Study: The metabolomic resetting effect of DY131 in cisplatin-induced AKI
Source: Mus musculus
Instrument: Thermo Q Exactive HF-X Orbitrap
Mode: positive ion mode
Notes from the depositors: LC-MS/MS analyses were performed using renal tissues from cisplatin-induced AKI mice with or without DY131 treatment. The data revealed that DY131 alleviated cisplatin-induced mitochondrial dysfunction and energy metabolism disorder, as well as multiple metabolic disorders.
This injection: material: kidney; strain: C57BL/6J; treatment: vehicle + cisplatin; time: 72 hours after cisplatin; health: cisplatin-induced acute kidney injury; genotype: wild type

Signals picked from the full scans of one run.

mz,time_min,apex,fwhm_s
157.0,3.22,1.8e5,9
210.0,3.22,8.7e4,6
127.1,3.22,8.2e4,25
147.0,3.24,2.7e5,32
326.1,3.24,1.6e5,15
142.1,3.24,1.4e5,7
247.1,3.24,1.1e5,17
148.0,3.24,1.1e5,10
141.1,3.24,7.4e4,15
150.1,3.24,6.8e4,16
323.1,3.24,6.1e4,15
207.0,3.24,5.4e4,5
210.2,3.24,5.2e4,16
121.0,3.24,4.6e4,5
97.0,3.25,3.2e5,15
757.6,3.25,1.8e5,5
572.3,3.25,1.8e5,4
866.6,3.25,1.8e5,5
257.1,3.25,1.6e5,5
279.2,3.25,1.1e5,5
337.1,3.25,8.3e4,9
118.1,3.25,7.1e4,11
769.6,3.25,5.6e4,5
167.2,3.25,4.3e4,10
729.6,3.27,3.4e5,6
272.1,3.27,1.8e5,7
170.1,3.27,1.0e5,6
482.4,3.27,9.3e4,5
194.1,3.27,8.5e4,25
152.1,3.27,7.9e4,8
242.1,3.27,6.3e4,8
236.1,3.27,4.7e4,12
80.0,3.27,4.2e4,5
554.3,3.28,2.8e5,4
530.3,3.28,2.8e5,4
140.0,3.28,2.6e5,21
201.0,3.28,2.4e5,19
185.0,3.28,1.1e5,5
310.2,3.28,8.5e4,15
456.4,3.30,3.3e5,4
248.1,3.30,2.6e5,6
784.6,3.30,2.0e5,20
741.5,3.30,1.3e5,7
96.1,3.30,7.4e4,9
253.1,3.30,6.6e4,4
740.5,3.30,5.9e4,10
220.0,3.31,3.6e5,7
454.4,3.31,3.4e5,5
723.5,3.31,1.6e5,6
726.6,3.31,1.5e5,7
90.1,3.31,1.2e5,24
723.0,3.31,1.0e5,4
722.0,3.31,1.0e5,5
98.1,3.31,8.8e4,17
246.2,3.31,7.7e4,5
766.5,3.31,7.5e4,9
157.1,3.31,6.3e4,15
286.1,3.31,5.8e4,9
206.1,3.33,4.2e5,8
139.1,3.33,3.9e5,21
689.6,3.33,3.5e5,5
470.3,3.33,2.7e5,4
169.1,3.33,2.6e5,22
452.4,3.33,1.7e5,5
391.8,3.33,1.6e5,6
722.5,3.33,1.1e5,6
231.0,3.33,7.2e4,8
174.1,3.33,3.5e4,5
101.1,3.34,3.8e5,23
83.1,3.34,3.1e5,12
242.1,3.34,1.8e5,7
358.2,3.34,1.4e5,6
81.0,3.34,9.0e4,17
225.0,3.34,8.1e4,7
105.0,3.34,5.5e4,5
446.3,3.36,3.3e5,5
158.1,3.36,1.9e5,5
218.1,3.36,1.7e5,4
675.5,3.36,1.7e5,4
288.3,3.36,1.4e5,17
261.1,3.36,1.3e5,4
180.0,3.36,8.8e4,14
241.1,3.36,4.7e4,15
208.2,3.38,2.8e5,29
130.1,3.38,2.6e5,5
835.7,3.38,1.1e5,4
834.6,3.38,8.2e4,8
244.1,3.38,4.6e4,9
592.4,3.38,4.1e4,6
504.3,3.39,3.0e5,3
88.1,3.39,2.3e5,16
324.1,3.39,1.9e5,5
504.8,3.39,1.1e5,4
328.2,3.39,9.7e4,9
580.4,3.39,9.0e4,8
161.1,3.39,8.1e4,20
608.4,3.39,6.9e4,7
365.1,3.39,6.0e4,6
94.1,3.39,5.6e4,17
783.6,3.41,3.6e5,4
257.5,3.41,3.0e5,4
285.1,3.41,2.9e5,21
116.0,3.41,2.9e5,4
339.1,3.41,2.1e5,4
505.3,3.41,2.1e5,5
355.0,3.41,1.9e5,5
298.1,3.41,1.7e5,7
491.3,3.41,1.4e5,4
303.1,3.41,1.3e5,15
356.2,3.41,1.3e5,4
205.1,3.41,1.1e5,5
279.1,3.41,9.6e4,5
186.0,3.41,8.8e4,5
781.6,3.41,7.2e4,6
422.3,3.42,2.8e5,5
396.1,3.42,1.6e5,4
282.1,3.42,1.2e5,5
251.0,3.42,9.7e4,9
328.2,3.42,9.4e4,14
149.1,3.42,6.3e4,13
441.3,3.42,5.3e4,4
513.1,3.42,5.3e4,5
450.8,3.44,2.0e5,5
442.3,3.44,1.8e5,5
529.3,3.44,1.5e5,5
442.8,3.44,1.3e5,5
449.8,3.44,4.9e4,5
396.3,3.45,3.8e5,5
271.1,3.45,2.3e5,5
156.1,3.45,2.0e5,6
717.6,3.47,3.0e5,4
436.4,3.47,2.4e5,4
245.2,3.47,1.7e5,5
383.8,3.47,1.1e5,4
715.6,3.47,1.0e5,4
237.2,3.47,6.8e4,27
370.3,3.48,4.0e5,5
99.0,3.48,3.3e5,23
125.1,3.48,3.0e5,27
722.5,3.48,2.8e5,5
741.5,3.48,2.5e5,5
722.0,3.48,2.2e5,4
392.3,3.48,2.2e5,5
721.5,3.48,1.9e5,4
390.8,3.48,1.4e5,4
256.3,3.48,1.1e5,34
434.3,3.48,9.7e4,5
723.5,3.50,3.8e5,5
172.1,3.50,1.1e5,5
72.1,3.50,2.8e4,12
860.6,3.51,3.6e5,5
183.0,3.51,2.9e5,4
144.0,3.51,2.7e5,3
368.3,3.51,2.0e5,6
230.1,3.51,2.0e5,6
122.5,3.51,1.4e5,32
842.6,3.51,7.5e4,10
286.0,3.53,3.3e5,5
673.5,3.53,2.6e5,5
590.3,3.53,2.0e5,5
408.3,3.53,1.9e5,4
608.5,3.54,2.6e5,4
226.2,3.54,2.1e5,14
566.4,3.54,2.0e5,15
225.0,3.54,6.2e4,6
228.1,3.54,5.1e4,11
344.3,3.56,1.8e5,4
440.4,3.56,1.6e5,4
928.6,3.57,4.0e5,4
649.5,3.57,3.1e5,5
115.1,3.57,2.8e5,6
606.4,3.57,1.0e5,4
927.6,3.57,9.2e4,6
176.0,3.57,6.5e4,5
542.3,3.59,3.3e5,5
580.4,3.59,2.9e5,4
315.1,3.59,2.8e5,12
250.1,3.59,2.3e5,5
238.1,3.59,4.6e4,19
120.0,3.60,3.3e5,4
195.1,3.60,2.8e5,4
883.5,3.60,2.3e5,4
342.3,3.60,7.4e4,5
91.1,3.60,5.3e4,5
859.5,3.62,3.5e5,3
719.6,3.62,2.6e5,4
385.3,3.62,2.4e5,5
333.1,3.62,1.1e5,20
118.1,3.62,5.1e4,9
259.1,3.63,3.8e5,5
834.5,3.63,2.9e5,6
878.6,3.63,2.4e5,6
264.1,3.63,2.0e5,9
861.5,3.63,1.4e5,5
231.2,3.63,1.3e5,5
548.4,3.65,3.2e5,5
308.0,3.65,3.1e5,4
880.6,3.65,1.9e5,4
808.5,3.66,4.1e5,6
562.3,3.66,2.7e5,4
470.4,3.66,2.7e5,4
130.1,3.66,1.3e5,4
158.1,3.68,9.3e4,5
337.3,3.69,3.2e5,5
577.5,3.69,2.0e5,8
479.3,3.69,1.9e5,3
852.6,3.69,1.2e5,6
124.1,3.71,1.2e5,11
605.5,3.71,1.2e5,5
312.3,3.71,5.5e4,6
96.1,3.71,4.3e4,13
493.3,3.72,4.1e5,5
790.6,3.72,3.4e5,5
760.5,3.74,2.4e5,6
148.0,3.75,2.7e5,8
762.5,3.75,1.8e5,5
171.1,3.75,1.5e5,43
339.3,3.77,3.7e5,5
95.1,3.77,2.1e5,4
207.1,3.77,1.3e5,4
236.1,3.77,5.4e4,6
240.1,3.79,8.2e4,4
284.0,3.79,5.1e4,5
285.1,3.80,4.5e4,4
151.1,3.80,2.2e4,6
226.2,3.82,2.1e5,11
436.3,3.82,2.0e5,4
220.0,3.82,1.0e5,10
205.1,3.82,9.9e4,8
166.1,3.82,7.0e4,8
783.6,3.82,5.9e4,7
247.1,3.82,5.6e4,7
209.2,3.82,5.6e4,7
701.6,3.82,4.7e4,6
272.1,3.82,3.6e4,5
183.1,3.82,3.2e4,6
316.1,3.82,3.2e4,5
223.1,3.83,2.4e5,8
83.1,3.83,2.3e5,10
113.1,3.83,2.3e5,9
199.0,3.83,2.2e5,20
194.1,3.83,6.9e4,9
237.2,3.83,5.2e4,9
328.2,3.83,4.8e4,7
157.1,3.83,2.6e4,5
386.3,3.85,2.8e5,5
169.1,3.85,2.2e5,62
120.1,3.85,1.9e5,7
310.2,3.85,1.7e5,6
267.1,3.85,7.7e4,4
322.2,3.85,4.1e4,6
230.1,3.85,3.7e4,6
85.1,3.85,3.2e4,7
397.3,3.86,1.4e5,4
225.0,3.86,5.6e4,9
265.1,3.86,3.7e4,6
548.4,3.88,3.7e5,4
153.1,3.88,1.1e5,47
118.1,3.88,5.9e4,9
98.1,3.89,5.1e4,9
224.1,3.89,4.7e4,8
234.2,3.89,2.6e4,6
159.1,3.91,1.1e5,8
236.1,3.91,8.3e4,3
214.1,3.92,2.2e5,6
119.0,3.94,4.0e5,5
556.1,3.94,2.8e5,6
379.1,3.94,2.0e5,5
86.1,3.94,1.9e5,28
824.2,3.94,9.1e4,5
170.1,3.95,1.8e5,7
408.1,3.95,1.7e5,6
377.1,3.95,1.6e5,4
94.0,3.95,1.5e5,5
690.2,3.95,1.2e5,5
256.3,3.95,7.5e4,27
792.6,3.97,2.7e5,6
187.1,3.97,8.7e4,12
390.2,3.97,7.8e4,6
360.3,3.98,3.2e5,4
758.6,3.98,2.3e5,4
422.2,3.98,1.6e5,11
807.6,3.98,1.5e5,6
760.6,3.98,1.0e5,4
332.1,4.00,3.8e5,11
83.1,4.00,2.2e5,17
171.1,4.00,1.5e5,49
199.1,4.00,8.5e4,6
194.2,4.00,8.5e4,41
102.1,4.01,3.9e5,57
575.1,4.01,1.4e5,10
87.1,4.03,2.6e5,59
216.1,4.03,2.4e5,6
176.1,4.03,1.8e5,6
198.1,4.03,9.8e4,11
160.1,4.03,8.9e4,4
140.1,4.03,7.5e4,34
124.1,4.03,5.7e4,48
237.2,4.03,3.8e4,5
496.3,4.04,2.7e5,4
202.1,4.04,1.7e5,8
81.0,4.04,4.6e4,18
107.1,4.04,4.2e4,16
166.1,4.06,8.0e4,23
203.1,4.06,5.8e4,6
276.1,4.06,3.2e4,6
250.0,4.09,3.7e4,4
264.1,4.11,7.5e4,5
80.0,4.11,3.6e4,17
330.2,4.12,9.2e4,4
244.0,4.12,8.4e4,4
225.0,4.12,7.4e4,14
149.0,4.12,4.0e4,7
237.2,4.12,3.8e4,7
321.2,4.12,3.5e4,5
200.1,4.14,1.6e5,7
148.0,4.14,1.1e5,10
236.1,4.14,3.4e4,9
272.1,4.15,2.8e4,7
162.1,4.17,2.5e5,13
332.2,4.17,1.7e5,4
159.0,4.17,1.6e5,16
133.1,4.17,3.5e4,15
142.1,4.18,3.3e5,32
131.1,4.20,2.0e5,5
125.1,4.20,1.9e5,24
263.1,4.20,1.1e5,5
925.5,4.20,6.7e4,5
215.1,4.20,6.4e4,6
599.5,4.20,4.3e4,5
328.2,4.20,3.2e4,7
211.1,4.20,1.6e4,10
188.1,4.21,1.1e5,5
218.1,4.21,4.0e4,8
209.2,4.21,3.9e4,10
456.1,4.21,3.8e4,5
257.1,4.21,3.4e4,8
330.2,4.23,6.0e4,6
271.1,4.23,5.6e4,6
792.6,4.24,3.9e5,6
806.6,4.24,3.7e5,6
782.6,4.24,2.2e5,6
268.1,4.24,2.2e5,4
758.6,4.24,1.9e5,6
280.0,4.24,1.6e5,3
226.2,4.24,1.5e5,7
157.1,4.24,1.3e5,23
784.6,4.24,1.2e5,6
514.3,4.24,1.1e5,4
818.6,4.24,9.0e4,6
810.6,4.24,6.8e4,10
832.6,4.24,4.2e4,11
834.6,4.24,3.8e4,8
768.6,4.24,3.1e4,8
830.6,4.24,3.0e4,6
236.1,4.24,2.7e4,7
309.2,4.24,2.5e4,11
298.1,4.26,3.7e5,54
180.1,4.26,8.2e4,7
176.1,4.26,7.8e4,8
186.1,4.26,5.0e4,7
265.1,4.26,3.3e4,22
88.0,4.28,2.5e5,10
147.0,4.28,2.0e5,48
396.2,4.28,1.6e5,4
255.0,4.28,1.4e5,4
288.2,4.28,7.8e4,12
233.9,4.28,4.2e4,5
233.1,4.28,2.8e4,6
337.2,4.28,2.7e4,6
83.1,4.29,1.9e5,15
167.0,4.29,1.0e5,25
212.1,4.29,9.7e4,5
234.1,4.29,6.8e4,7
256.3,4.29,5.7e4,6
121.1,4.29,4.8e4,18
253.1,4.29,4.1e4,12
236.1,4.29,3.4e4,7
106.1,4.29,2.4e4,33
162.1,4.31,4.1e5,9
295.1,4.31,1.3e5,4
185.0,4.31,6.1e4,21
230.1,4.31,3.8e4,5
164.0,4.31,3.0e4,7
184.1,4.32,2.0e5,6
159.1,4.32,1.5e5,24
259.1,4.32,7.7e4,9
570.3,4.34,9.7e4,4
256.2,4.34,6.1e4,10
282.1,4.34,5.5e4,6
266.1,4.35,1.5e5,6
175.0,4.35,7.7e4,7
288.2,4.35,6.9e4,6
179.1,4.35,2.4e4,6
761.6,4.35,2.3e4,7
108.1,4.37,1.6e5,30
232.1,4.37,6.1e4,6
209.2,4.37,3.7e4,17
242.1,4.37,2.6e4,4
228.2,4.37,2.2e4,27
